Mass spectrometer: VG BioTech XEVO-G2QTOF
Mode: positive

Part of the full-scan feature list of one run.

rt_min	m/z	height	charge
5.87	531.202	2.4e2	-
5.87	107.085	8.5e1	-
5.87	169.066	2.4e1	-
5.88	281.154	1.1e2	-
5.88	209.091	2.8e1	-
5.98	107.086	8.7e1	-
6.08	125.094	4.6e1	-
6.16	171.104	6.2e1	-
6.23	123.080	2.7e2	-
6.87	209.092	2.4e1	-
6.89	937.526	5.2e2	-
6.89	170.093	1.4e2	-
6.90	973.531	7.5e3	1
6.90	469.259	6.1e3	1
6.90	283.169	3.3e3	1
6.90	169.086	2.7e3	-
6.90	265.159	1.8e3	1
6.90	451.250	1.3e3	-
6.90	301.180	1.2e3	1
6.90	415.228	7.4e2	-
6.90	955.517	2.9e2	-
6.90	263.142	2.4e2	-
6.90	239.138	1.6e2	-
6.90	247.151	1.1e2	-
6.91	434.243	6.0e2	-
6.98	415.221	3.8e1	-
7.27	437.276	5.6e1	-
7.41	435.253	2.6e2	-
7.98	169.086	2.5e2	-
10.82	607.257	4.2e2	1
10.82	608.273	7.0e1	1
11.10	533.249	7.5e2	-
11.11	621.272	1.2e4	1
11.11	561.250	2.1e3	1
11.11	593.271	2.9e2	-
11.11	487.212	1.6e2	-
11.12	475.213	2.3e2	-
11.12	447.222	1.5e2	-
11.13	474.207	1.4e2	-
11.13	563.235	4.1e1	-
11.13	474.229	6.9e1	-
11.17	459.209	5.5e1	-
11.18	462.241	9.9e1	-
11.19	593.276	9.4e3	1
11.19	433.237	1.1e2	-
11.20	533.254	1.1e3	1
11.20	533.268	3.9e2	-
11.20	461.227	3.0e2	-
11.20	460.222	2.9e2	-
11.22	460.238	4.0e1	-
11.22	565.281	2.6e1	-
11.39	459.220	3.9e2	-
11.39	462.225	1.6e2	-
11.39	519.258	1.3e2	-
11.39	611.310	9.2e1	-
11.42	607.292	3.4e4	1
11.42	547.272	6.0e3	1
11.42	505.220	1.5e2	-
11.42	519.292	1.3e2	-
11.42	445.208	6.2e1	-
11.43	461.215	1.5e2	-
11.45	520.242	6.1e1	-
11.49	549.276	1.7e2	-
11.49	610.319	7.8e1	-
11.61	785.459	4.2e3	1
11.62	789.460	7.9e1	-
11.84	813.490	3.4e3	1
11.87	816.483	1.3e2	-
11.88	816.517	1.0e2	-
13.28	97.968	2.4e1	-
14.17	97.967	3.1e1	-
14.80	97.967	3.7e1	-
